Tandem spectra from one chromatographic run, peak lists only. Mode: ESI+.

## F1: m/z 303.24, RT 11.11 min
mz:144.020 int:999
mz:217.150 int:67
mz:257.185 int:96
mz:258.034 int:68
mz:259.273 int:56
mz:260.211 int:53
mz:267.151 int:53
mz:275.057 int:48
mz:285.090 int:367
mz:286.135 int:206

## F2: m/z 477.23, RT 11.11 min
mz:301.083 int:205
mz:345.117 int:346
mz:416.099 int:256
mz:431.106 int:172
mz:432.252 int:345
mz:433.230 int:239
mz:441.163 int:306
mz:458.285 int:481
mz:459.159 int:999
mz:459.917 int:317

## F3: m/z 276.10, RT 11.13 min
mz:115.059 int:58
mz:176.105 int:125
mz:178.042 int:62
mz:216.032 int:102
mz:230.127 int:152
mz:232.210 int:120
mz:240.287 int:78
mz:258.087 int:999
mz:258.904 int:106
mz:261.308 int:67

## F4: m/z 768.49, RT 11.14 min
mz:415.274 int:146
mz:417.492 int:100
mz:591.163 int:157
mz:651.645 int:128
mz:714.785 int:150
mz:723.137 int:999
mz:724.478 int:108
mz:725.295 int:148
mz:750.296 int:745
mz:759.314 int:117

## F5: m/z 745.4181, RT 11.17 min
mz:445.058 int:71
mz:459.265 int:82
mz:531.228 int:98
mz:585.476 int:70
mz:647.734 int:88
mz:701.119 int:207
mz:716.393 int:173
mz:727.219 int:999
mz:728.200 int:339
mz:736.392 int:234

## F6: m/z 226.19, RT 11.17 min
mz:85.964 int:165
mz:94.972 int:126
mz:124.881 int:94
mz:136.984 int:92
mz:166.049 int:639
mz:167.118 int:170
mz:184.113 int:999
mz:198.123 int:99
mz:208.144 int:221
mz:209.214 int:500

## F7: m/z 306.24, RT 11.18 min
mz:166.083 int:999
mz:167.150 int:39
mz:288.151 int:145
mz:288.978 int:53

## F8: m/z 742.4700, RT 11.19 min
mz:416.287 int:154
mz:614.591 int:397
mz:619.062 int:134
mz:652.470 int:240
mz:661.173 int:151
mz:680.188 int:253
mz:707.084 int:156
mz:712.513 int:130
mz:724.090 int:589
mz:725.254 int:999

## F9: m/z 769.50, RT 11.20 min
mz:603.439 int:168
mz:680.324 int:195
mz:723.887 int:305
mz:724.561 int:293
mz:725.341 int:222
mz:737.907 int:168
mz:751.026 int:999
mz:751.600 int:400
mz:752.291 int:162
mz:754.613 int:210

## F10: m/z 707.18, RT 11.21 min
mz:426.150 int:330
mz:581.561 int:316
mz:609.241 int:356
mz:627.291 int:364
mz:628.423 int:290
mz:661.155 int:362
mz:675.074 int:354
mz:688.362 int:999
mz:689.299 int:823
mz:697.237 int:590

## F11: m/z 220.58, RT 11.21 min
mz:159.055 int:106
mz:162.108 int:193
mz:175.154 int:169
mz:177.211 int:138
mz:178.160 int:157
mz:179.216 int:122
mz:192.121 int:119
mz:193.064 int:158
mz:201.946 int:999
mz:203.066 int:799

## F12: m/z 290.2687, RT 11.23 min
mz:96.999 int:143
mz:229.890 int:93
mz:231.271 int:96
mz:244.202 int:201
mz:245.191 int:235
mz:248.131 int:237
mz:259.916 int:114
mz:262.085 int:109
mz:272.037 int:999
mz:273.014 int:654

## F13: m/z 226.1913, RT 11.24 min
mz:145.016 int:237
mz:148.879 int:158
mz:158.876 int:295
mz:167.041 int:437
mz:168.127 int:360
mz:169.078 int:282
mz:180.916 int:409
mz:185.146 int:645
mz:190.960 int:286
mz:208.994 int:999

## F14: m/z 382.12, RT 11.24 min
mz:304.210 int:44
mz:319.289 int:70
mz:336.279 int:37
mz:336.954 int:38
mz:338.039 int:125
mz:347.241 int:40
mz:363.300 int:28
mz:364.063 int:999
mz:365.201 int:179
mz:373.304 int:145

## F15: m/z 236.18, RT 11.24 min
mz:166.081 int:429
mz:167.108 int:347
mz:168.100 int:627
mz:174.964 int:56
mz:177.101 int:102
mz:191.177 int:250
mz:194.180 int:50
mz:208.149 int:462
mz:218.136 int:999
mz:219.115 int:277

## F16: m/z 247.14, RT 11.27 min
mz:176.071 int:137
mz:186.863 int:84
mz:201.087 int:185
mz:202.158 int:996
mz:204.235 int:132
mz:205.135 int:102
mz:212.176 int:196
mz:219.040 int:222
mz:229.053 int:863
mz:230.072 int:999

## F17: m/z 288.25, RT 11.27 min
mz:127.952 int:999
mz:128.977 int:401
mz:149.084 int:55
mz:205.029 int:356
mz:214.108 int:61
mz:243.151 int:226
mz:245.149 int:188
mz:252.298 int:72
mz:270.129 int:632
mz:271.139 int:188

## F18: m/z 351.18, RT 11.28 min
mz:245.031 int:61
mz:286.967 int:87
mz:304.233 int:89
mz:305.082 int:211
mz:307.042 int:103
mz:309.087 int:88
mz:315.218 int:147
mz:332.288 int:285
mz:333.051 int:999
mz:334.292 int:154

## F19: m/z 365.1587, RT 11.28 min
mz:247.262 int:67
mz:300.190 int:66
mz:305.046 int:96
mz:319.163 int:222
mz:321.280 int:112
mz:329.160 int:253
mz:346.239 int:161
mz:347.241 int:999
mz:348.126 int:157
mz:352.858 int:90

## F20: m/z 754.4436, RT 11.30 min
mz:323.165 int:91
mz:503.245 int:87
mz:547.477 int:94
mz:596.219 int:111
mz:670.003 int:86
mz:683.082 int:91
mz:719.109 int:122
mz:732.632 int:144
mz:736.097 int:544
mz:737.113 int:999

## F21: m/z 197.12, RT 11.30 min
mz:107.038 int:53
mz:123.054 int:34
mz:133.118 int:81
mz:135.029 int:562
mz:137.058 int:53
mz:139.100 int:36
mz:151.129 int:48
mz:155.049 int:28
mz:160.984 int:108
mz:179.052 int:999

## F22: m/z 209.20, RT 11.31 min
mz:127.123 int:999
mz:138.045 int:45
mz:139.112 int:76
mz:147.046 int:37
mz:149.094 int:85
mz:152.806 int:49
mz:162.977 int:80
mz:167.017 int:57
mz:177.155 int:45
mz:191.013 int:347

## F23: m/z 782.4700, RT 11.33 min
mz:338.976 int:324
mz:619.826 int:428
mz:655.030 int:272
mz:737.464 int:472
mz:738.579 int:390
mz:740.056 int:514
mz:745.890 int:310
mz:747.010 int:369
mz:764.150 int:939
mz:772.733 int:999

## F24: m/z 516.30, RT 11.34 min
mz:371.378 int:61
mz:393.305 int:60
mz:403.215 int:61
mz:454.088 int:73
mz:469.986 int:86
mz:472.908 int:92
mz:481.224 int:568
mz:498.124 int:454
mz:499.182 int:999
mz:506.478 int:59

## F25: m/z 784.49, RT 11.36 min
mz:307.139 int:59
mz:309.384 int:62
mz:448.260 int:64
mz:612.006 int:43
mz:656.347 int:103
mz:740.170 int:125
mz:748.842 int:47
mz:756.041 int:47
mz:766.474 int:402
mz:767.233 int:999

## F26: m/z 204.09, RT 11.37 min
mz:98.032 int:34
mz:125.934 int:529
mz:137.996 int:136
mz:148.001 int:38
mz:162.070 int:32
mz:167.965 int:345
mz:172.065 int:35
mz:175.931 int:258
mz:184.983 int:41
mz:185.946 int:999

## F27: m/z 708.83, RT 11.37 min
mz:366.154 int:111
mz:475.257 int:100
mz:538.296 int:128
mz:574.796 int:147
mz:619.073 int:133
mz:649.442 int:131
mz:658.245 int:122
mz:665.521 int:162
mz:690.113 int:823
mz:691.116 int:999

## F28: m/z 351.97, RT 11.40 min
mz:277.905 int:21
mz:292.829 int:999
mz:293.847 int:72
mz:306.295 int:20
mz:315.193 int:23
mz:316.055 int:36
mz:320.081 int:25
mz:333.037 int:151
mz:334.119 int:174
mz:335.056 int:33

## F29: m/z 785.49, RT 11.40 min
mz:353.281 int:117
mz:399.145 int:81
mz:501.139 int:145
mz:573.637 int:107
mz:624.052 int:118
mz:740.806 int:109
mz:750.160 int:89
mz:762.898 int:234
mz:767.244 int:841
mz:768.189 int:999

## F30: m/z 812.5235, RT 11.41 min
mz:353.338 int:328
mz:509.174 int:248
mz:740.334 int:207
mz:749.811 int:280
mz:752.228 int:231
mz:767.338 int:999
mz:768.211 int:732
mz:785.359 int:371
mz:793.829 int:463
mz:794.537 int:465

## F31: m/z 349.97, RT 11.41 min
mz:275.818 int:56
mz:290.823 int:999
mz:303.097 int:82
mz:304.102 int:114
mz:305.233 int:66
mz:306.330 int:47
mz:314.011 int:36
mz:331.147 int:270
mz:332.173 int:390
mz:333.077 int:35

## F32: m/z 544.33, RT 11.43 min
mz:195.238 int:210
mz:239.117 int:434
mz:260.977 int:187
mz:305.306 int:492
mz:349.149 int:500
mz:385.259 int:231
mz:499.153 int:999
mz:501.256 int:254
mz:526.177 int:889
mz:527.085 int:427

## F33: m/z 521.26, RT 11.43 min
mz:217.221 int:106
mz:345.234 int:586
mz:389.124 int:593
mz:445.837 int:135
mz:461.037 int:115
mz:477.275 int:166
mz:484.564 int:165
mz:485.292 int:107
mz:486.244 int:130
mz:503.171 int:999

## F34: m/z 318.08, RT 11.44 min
mz:152.033 int:299
mz:167.052 int:999
mz:179.060 int:319
mz:240.213 int:69
mz:257.061 int:52
mz:272.328 int:57
mz:272.926 int:52
mz:274.062 int:55
mz:299.152 int:78
mz:300.112 int:593

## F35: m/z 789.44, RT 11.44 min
mz:424.053 int:249
mz:464.225 int:223
mz:575.652 int:319
mz:661.549 int:168
mz:739.310 int:287
mz:740.071 int:356
mz:745.457 int:338
mz:771.503 int:999
mz:773.678 int:183
mz:779.672 int:281

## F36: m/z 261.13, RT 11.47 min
mz:154.969 int:859
mz:172.998 int:534
mz:203.801 int:51
mz:216.063 int:47
mz:217.170 int:177
mz:219.065 int:342
mz:229.091 int:999
mz:231.145 int:70
mz:233.132 int:88
mz:243.162 int:355

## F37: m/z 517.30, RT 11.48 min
mz:308.993 int:88
mz:371.227 int:148
mz:390.470 int:98
mz:437.221 int:97
mz:463.138 int:96
mz:471.163 int:96
mz:481.033 int:212
mz:482.209 int:97
mz:499.161 int:853
mz:500.055 int:999

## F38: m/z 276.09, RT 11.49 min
mz:192.168 int:110
mz:196.192 int:106
mz:205.174 int:56
mz:216.133 int:59
mz:230.232 int:62
mz:234.287 int:175
mz:244.170 int:145
mz:248.164 int:85
mz:257.119 int:141
mz:258.004 int:999

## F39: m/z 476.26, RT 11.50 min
mz:290.098 int:133
mz:292.345 int:225
mz:336.234 int:499
mz:342.144 int:194
mz:394.303 int:134
mz:430.199 int:212
mz:440.078 int:174
mz:457.000 int:175
mz:458.203 int:999
mz:459.167 int:419

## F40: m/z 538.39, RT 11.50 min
mz:406.364 int:256
mz:464.958 int:97
mz:484.219 int:266
mz:494.137 int:98
mz:495.026 int:118
mz:503.017 int:105
mz:520.071 int:999
mz:521.062 int:177
mz:528.675 int:75
mz:529.741 int:123

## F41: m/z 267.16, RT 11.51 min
mz:180.026 int:85
mz:207.260 int:110
mz:210.978 int:60
mz:221.158 int:117
mz:222.206 int:111
mz:231.094 int:210
mz:237.109 int:102
mz:239.079 int:140
mz:249.072 int:999
mz:250.071 int:156

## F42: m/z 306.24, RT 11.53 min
mz:152.173 int:97
mz:166.213 int:897
mz:180.208 int:128
mz:246.004 int:169
mz:260.241 int:76
mz:260.970 int:279
mz:262.061 int:80
mz:278.151 int:96
mz:288.142 int:999
mz:288.984 int:289

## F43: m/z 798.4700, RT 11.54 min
mz:348.258 int:179
mz:421.830 int:204
mz:437.429 int:194
mz:479.927 int:265
mz:658.694 int:263
mz:718.080 int:571
mz:734.505 int:155
mz:754.497 int:336
mz:780.218 int:487
mz:780.979 int:999

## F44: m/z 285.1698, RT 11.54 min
mz:160.962 int:76
mz:167.015 int:65
mz:195.074 int:95
mz:207.089 int:158
mz:238.961 int:67
mz:243.145 int:114
mz:249.184 int:171
mz:257.201 int:91
mz:267.074 int:999
mz:267.945 int:115

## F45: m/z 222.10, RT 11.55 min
mz:112.881 int:46
mz:129.962 int:118
mz:148.090 int:328
mz:176.124 int:119
mz:180.110 int:58
mz:193.078 int:48
mz:194.173 int:54
mz:203.180 int:85
mz:204.074 int:999
mz:205.075 int:64

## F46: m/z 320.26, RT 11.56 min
mz:111.974 int:56
mz:175.107 int:67
mz:193.146 int:55
mz:215.236 int:102
mz:260.226 int:197
mz:274.313 int:92
mz:275.105 int:101
mz:276.332 int:999
mz:302.107 int:742
mz:303.131 int:267

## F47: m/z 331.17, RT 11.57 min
mz:245.128 int:74
mz:257.003 int:103
mz:271.321 int:205
mz:275.323 int:76
mz:285.293 int:88
mz:295.309 int:178
mz:313.031 int:999
mz:314.188 int:114
mz:316.204 int:105
mz:322.205 int:77

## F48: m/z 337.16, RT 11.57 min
mz:237.257 int:70
mz:274.177 int:74
mz:277.134 int:53
mz:281.048 int:56
mz:292.226 int:181
mz:300.998 int:134
mz:301.771 int:59
mz:318.204 int:178
mz:319.073 int:999
mz:320.017 int:197

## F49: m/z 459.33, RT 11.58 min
mz:314.765 int:89
mz:323.238 int:96
mz:365.329 int:78
mz:387.385 int:111
mz:388.453 int:96
mz:414.285 int:140
mz:424.219 int:190
mz:441.086 int:999
mz:442.166 int:385
mz:449.702 int:200

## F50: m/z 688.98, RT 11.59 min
mz:373.128 int:118
mz:427.400 int:83
mz:543.446 int:100
mz:586.982 int:92
mz:609.171 int:121
mz:645.282 int:83
mz:652.816 int:87
mz:661.271 int:111
mz:670.312 int:999
mz:671.166 int:477

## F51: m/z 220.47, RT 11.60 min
mz:153.098 int:120
mz:159.986 int:128
mz:161.161 int:131
mz:163.114 int:276
mz:164.069 int:107
mz:175.108 int:178
mz:178.026 int:141
mz:193.061 int:129
mz:202.126 int:999
mz:203.020 int:788

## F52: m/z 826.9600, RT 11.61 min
mz:490.222 int:434
mz:721.307 int:370
mz:731.308 int:340
mz:758.175 int:401
mz:782.310 int:699
mz:796.309 int:671
mz:799.502 int:340
mz:808.277 int:999
mz:808.877 int:891
mz:809.648 int:605

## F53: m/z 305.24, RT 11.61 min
mz:132.139 int:325
mz:180.093 int:631
mz:200.047 int:662
mz:231.100 int:87
mz:245.284 int:107
mz:259.185 int:210
mz:263.011 int:78
mz:269.262 int:98
mz:287.023 int:999
mz:288.333 int:164

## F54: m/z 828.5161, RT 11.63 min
mz:400.158 int:264
mz:406.241 int:325
mz:488.261 int:295
mz:600.073 int:342
mz:620.890 int:323
mz:711.318 int:434
mz:784.725 int:260
mz:792.399 int:284
mz:810.426 int:999
mz:811.254 int:930

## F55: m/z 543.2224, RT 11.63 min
mz:227.144 int:114
mz:260.926 int:128
mz:335.241 int:401
mz:352.258 int:303
mz:484.298 int:162
mz:496.825 int:106
mz:498.312 int:244
mz:507.094 int:189
mz:525.017 int:999
mz:526.130 int:819

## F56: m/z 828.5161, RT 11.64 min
mz:652.863 int:138
mz:675.292 int:109
mz:685.219 int:185
mz:724.242 int:115
mz:742.043 int:239
mz:773.400 int:132
mz:793.415 int:397
mz:810.743 int:736
mz:811.318 int:331
mz:812.313 int:999

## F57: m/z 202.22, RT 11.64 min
mz:142.095 int:999
mz:159.071 int:20
mz:161.116 int:21
mz:174.124 int:52
mz:184.108 int:195
mz:185.124 int:82

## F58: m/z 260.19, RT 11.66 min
mz:156.082 int:230
mz:189.938 int:89
mz:200.018 int:999
mz:205.070 int:103
mz:214.165 int:110
mz:215.196 int:79
mz:218.059 int:84
mz:232.110 int:99
mz:242.088 int:517
mz:243.126 int:148

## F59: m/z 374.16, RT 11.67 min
mz:233.115 int:115
mz:272.255 int:73
mz:310.126 int:69
mz:321.198 int:79
mz:328.187 int:67
mz:338.126 int:129
mz:339.003 int:215
mz:355.176 int:158
mz:356.143 int:999
mz:357.126 int:151

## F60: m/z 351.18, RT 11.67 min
mz:207.224 int:51
mz:279.279 int:47
mz:290.276 int:112
mz:305.065 int:100
mz:306.245 int:57
mz:308.307 int:49
mz:315.270 int:107
mz:332.184 int:94
mz:333.084 int:999
mz:334.051 int:98

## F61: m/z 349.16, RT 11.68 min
mz:215.092 int:89
mz:287.264 int:61
mz:289.285 int:60
mz:302.962 int:82
mz:304.132 int:62
mz:305.268 int:208
mz:313.371 int:78
mz:321.125 int:85
mz:330.324 int:102
mz:331.083 int:999

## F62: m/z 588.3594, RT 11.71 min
mz:261.287 int:361
mz:283.101 int:514
mz:305.334 int:236
mz:349.158 int:307
mz:393.262 int:634
mz:543.195 int:999
mz:544.203 int:247
mz:570.234 int:988
mz:571.112 int:743
mz:579.602 int:397

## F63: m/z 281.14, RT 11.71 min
mz:183.143 int:48
mz:203.146 int:55
mz:219.122 int:91
mz:221.095 int:102
mz:224.229 int:59
mz:235.028 int:222
mz:252.950 int:116
mz:262.098 int:83
mz:263.029 int:999
mz:264.987 int:61

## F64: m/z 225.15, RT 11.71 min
mz:108.914 int:151
mz:164.914 int:264
mz:167.091 int:261
mz:179.178 int:151
mz:182.159 int:102
mz:183.040 int:104
mz:189.092 int:244
mz:197.208 int:102
mz:207.018 int:999
mz:215.975 int:101

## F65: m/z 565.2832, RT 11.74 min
mz:345.294 int:79
mz:389.220 int:431
mz:433.237 int:185
mz:503.346 int:112
mz:521.129 int:157
mz:528.968 int:210
mz:530.142 int:109
mz:546.412 int:242
mz:547.112 int:999
mz:548.191 int:113

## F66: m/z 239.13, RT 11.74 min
mz:137.130 int:71
mz:177.018 int:79
mz:179.164 int:71
mz:183.165 int:61
mz:193.076 int:194
mz:195.026 int:268
mz:195.945 int:98
mz:211.251 int:137
mz:221.051 int:999
mz:222.198 int:146

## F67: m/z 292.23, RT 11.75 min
mz:172.109 int:145
mz:203.231 int:83
mz:218.023 int:108
mz:229.817 int:69
mz:245.926 int:200
mz:247.280 int:111
mz:256.117 int:60
mz:274.128 int:999
mz:275.011 int:270
mz:276.290 int:96

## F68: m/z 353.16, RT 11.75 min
mz:168.189 int:77
mz:289.046 int:100
mz:306.226 int:125
mz:307.080 int:187
mz:308.089 int:94
mz:309.237 int:85
mz:310.107 int:136
mz:317.042 int:228
mz:335.105 int:999
mz:336.398 int:89

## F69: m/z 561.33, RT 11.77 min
mz:284.331 int:57
mz:385.244 int:53
mz:441.112 int:75
mz:461.406 int:65
mz:479.151 int:81
mz:500.933 int:60
mz:517.315 int:148
mz:524.961 int:172
mz:543.117 int:787
mz:544.147 int:999

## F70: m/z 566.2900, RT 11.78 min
mz:243.053 int:157
mz:314.779 int:224
mz:345.071 int:191
mz:389.186 int:199
mz:477.238 int:151
mz:520.354 int:155
mz:522.088 int:301
mz:547.481 int:460
mz:548.206 int:999
mz:549.215 int:926

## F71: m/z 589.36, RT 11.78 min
mz:239.271 int:115
mz:349.279 int:161
mz:460.998 int:130
mz:536.246 int:112
mz:544.211 int:501
mz:545.254 int:170
mz:552.997 int:157
mz:571.147 int:999
mz:572.244 int:164
mz:579.736 int:222

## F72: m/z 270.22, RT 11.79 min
mz:170.148 int:331
mz:198.072 int:146
mz:222.206 int:131
mz:225.112 int:86
mz:226.120 int:65
mz:226.920 int:85
mz:242.221 int:85
mz:251.985 int:999
mz:252.991 int:181
mz:255.122 int:64

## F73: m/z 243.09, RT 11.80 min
mz:172.071 int:999
mz:173.147 int:50
mz:197.032 int:40
mz:198.078 int:808
mz:200.072 int:675
mz:215.156 int:62
mz:216.010 int:113
mz:218.243 int:22
mz:225.106 int:153
mz:225.856 int:219

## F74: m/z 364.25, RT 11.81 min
mz:140.125 int:285
mz:207.135 int:131
mz:318.123 int:170
mz:319.060 int:148
mz:327.821 int:76
mz:345.108 int:74
mz:346.155 int:999
mz:347.011 int:310
mz:354.892 int:113
mz:355.690 int:104

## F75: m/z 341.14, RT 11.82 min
mz:174.115 int:732
mz:277.170 int:105
mz:281.293 int:97
mz:295.139 int:93
mz:296.309 int:75
mz:296.918 int:143
mz:305.064 int:107
mz:313.279 int:107
mz:323.098 int:999
mz:324.085 int:257

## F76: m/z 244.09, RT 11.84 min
mz:159.889 int:158
mz:173.151 int:763
mz:198.106 int:250
mz:199.046 int:999
mz:199.947 int:190
mz:200.843 int:962
mz:216.155 int:315
mz:216.996 int:212
mz:226.066 int:623
mz:226.864 int:864

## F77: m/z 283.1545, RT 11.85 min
mz:136.976 int:64
mz:167.116 int:62
mz:237.069 int:164
mz:241.167 int:80
mz:247.124 int:291
mz:251.144 int:122
mz:255.040 int:96
mz:265.103 int:999
mz:265.937 int:114
mz:270.774 int:74

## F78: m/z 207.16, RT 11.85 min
mz:88.962 int:130
mz:133.022 int:281
mz:135.013 int:85
mz:145.183 int:153
mz:147.135 int:70
mz:150.939 int:724
mz:161.157 int:162
mz:165.047 int:124
mz:179.083 int:348
mz:188.940 int:999

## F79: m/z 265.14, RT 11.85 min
mz:201.156 int:65
mz:205.115 int:77
mz:207.041 int:72
mz:219.067 int:235
mz:222.088 int:47
mz:223.251 int:123
mz:229.068 int:62
mz:237.004 int:156
mz:247.100 int:999
mz:248.207 int:60

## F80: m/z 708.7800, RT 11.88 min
mz:447.153 int:172
mz:473.375 int:191
mz:505.140 int:135
mz:539.477 int:157
mz:581.200 int:238
mz:607.319 int:361
mz:664.991 int:212
mz:672.633 int:189
mz:690.311 int:557
mz:691.093 int:999

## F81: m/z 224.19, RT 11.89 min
mz:150.019 int:176
mz:154.119 int:101
mz:164.057 int:182
mz:178.043 int:221
mz:181.152 int:81
mz:182.162 int:253
mz:192.071 int:125
mz:196.124 int:180
mz:206.021 int:999
mz:206.928 int:987

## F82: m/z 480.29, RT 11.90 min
mz:417.109 int:82
mz:436.277 int:999
mz:437.191 int:326
mz:443.965 int:169
mz:445.248 int:135
mz:461.207 int:151
mz:462.208 int:521
mz:463.108 int:345
mz:471.304 int:103
mz:480.286 int:50

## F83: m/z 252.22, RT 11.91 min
mz:120.952 int:54
mz:166.059 int:90
mz:178.053 int:52
mz:206.065 int:435
mz:207.002 int:602
mz:222.142 int:176
mz:223.905 int:159
mz:234.179 int:999
mz:235.067 int:382
mz:237.243 int:54

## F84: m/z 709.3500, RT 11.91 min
mz:575.704 int:150
mz:580.329 int:354
mz:601.118 int:155
mz:611.379 int:126
mz:647.163 int:360
mz:651.548 int:288
mz:662.975 int:232
mz:691.239 int:999
mz:692.374 int:759
mz:700.846 int:419

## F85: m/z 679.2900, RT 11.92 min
mz:401.201 int:102
mz:481.985 int:98
mz:625.202 int:121
mz:635.087 int:130
mz:638.443 int:161
mz:643.258 int:377
mz:644.092 int:381
mz:660.316 int:289
mz:661.015 int:999
mz:662.129 int:237

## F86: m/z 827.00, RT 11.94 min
mz:504.171 int:230
mz:558.568 int:202
mz:601.052 int:237
mz:668.174 int:281
mz:721.183 int:179
mz:728.838 int:300
mz:735.748 int:276
mz:791.263 int:173
mz:809.341 int:999
mz:817.281 int:321

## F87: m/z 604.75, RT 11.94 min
mz:447.356 int:80
mz:542.532 int:73
mz:559.256 int:294
mz:568.192 int:199
mz:569.174 int:90
mz:572.558 int:95
mz:586.324 int:614
mz:587.168 int:999
mz:587.887 int:106
mz:588.492 int:294

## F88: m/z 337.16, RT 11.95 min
mz:237.164 int:72
mz:277.225 int:69
mz:283.954 int:53
mz:291.116 int:151
mz:292.016 int:77
mz:301.193 int:212
mz:309.306 int:91
mz:318.329 int:320
mz:319.086 int:999
mz:320.029 int:72

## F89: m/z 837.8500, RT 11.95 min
mz:264.833 int:188
mz:415.088 int:171
mz:517.246 int:127
mz:775.914 int:194
mz:790.154 int:357
mz:793.565 int:196
mz:801.249 int:508
mz:818.832 int:459
mz:819.513 int:999
mz:820.315 int:392

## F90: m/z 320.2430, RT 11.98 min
mz:156.102 int:355
mz:174.040 int:166
mz:216.127 int:999
mz:218.069 int:253
mz:260.113 int:879
mz:275.104 int:66
mz:278.114 int:590
mz:284.151 int:82
mz:302.139 int:344
mz:303.099 int:124

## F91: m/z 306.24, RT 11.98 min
mz:140.049 int:183
mz:203.027 int:143
mz:244.021 int:86
mz:246.183 int:88
mz:247.112 int:93
mz:261.030 int:97
mz:262.134 int:56
mz:278.341 int:70
mz:288.161 int:999
mz:289.191 int:222

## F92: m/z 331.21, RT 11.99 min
mz:215.222 int:67
mz:268.197 int:90
mz:271.207 int:162
mz:285.264 int:126
mz:286.027 int:109
mz:289.103 int:83
mz:295.094 int:179
mz:301.281 int:97
mz:313.118 int:999
mz:314.084 int:171

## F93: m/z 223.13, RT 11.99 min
mz:162.931 int:110
mz:164.068 int:55
mz:164.907 int:123
mz:177.002 int:199
mz:179.099 int:82
mz:181.016 int:196
mz:195.181 int:155
mz:202.249 int:82
mz:205.077 int:999
mz:205.980 int:59

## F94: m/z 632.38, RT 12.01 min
mz:261.279 int:195
mz:283.235 int:262
mz:349.038 int:205
mz:393.439 int:537
mz:587.250 int:546
mz:588.376 int:149
mz:589.575 int:155
mz:596.047 int:159
mz:614.183 int:999
mz:615.135 int:322

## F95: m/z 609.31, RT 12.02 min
mz:242.897 int:210
mz:345.241 int:274
mz:433.221 int:845
mz:509.896 int:224
mz:521.307 int:247
mz:547.468 int:289
mz:565.321 int:411
mz:591.047 int:999
mz:592.273 int:206
mz:600.209 int:218

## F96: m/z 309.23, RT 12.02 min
mz:116.999 int:191
mz:174.958 int:293
mz:233.023 int:106
mz:262.117 int:84
mz:263.272 int:232
mz:264.090 int:135
mz:273.017 int:126
mz:291.018 int:999
mz:292.123 int:94
mz:303.766 int:89

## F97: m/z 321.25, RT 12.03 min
mz:156.203 int:74
mz:217.119 int:307
mz:219.259 int:80
mz:260.097 int:86
mz:260.958 int:187
mz:275.127 int:97
mz:279.253 int:350
mz:285.059 int:274
mz:303.144 int:999
mz:304.125 int:164

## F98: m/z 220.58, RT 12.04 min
mz:159.945 int:142
mz:162.198 int:101
mz:164.117 int:97
mz:175.206 int:216
mz:178.102 int:245
mz:179.082 int:127
mz:192.213 int:335
mz:192.950 int:215
mz:201.998 int:999
mz:203.101 int:677

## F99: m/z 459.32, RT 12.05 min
mz:286.331 int:122
mz:299.222 int:76
mz:355.113 int:109
mz:414.292 int:142
mz:416.224 int:72
mz:423.136 int:268
mz:423.983 int:213
mz:441.252 int:999
mz:442.248 int:612
mz:450.173 int:100

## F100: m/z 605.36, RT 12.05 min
mz:446.380 int:96
mz:448.249 int:86
mz:473.297 int:126
mz:478.425 int:145
mz:482.249 int:95
mz:558.903 int:226
mz:561.413 int:153
mz:570.243 int:108
mz:587.119 int:999
mz:588.139 int:572

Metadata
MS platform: 7T LTQ FT Ultra, Thermo Fisher Scientific
Sample: run type: pooled QC; method: reverse phase LC, positive ESI, FT-ICR
Data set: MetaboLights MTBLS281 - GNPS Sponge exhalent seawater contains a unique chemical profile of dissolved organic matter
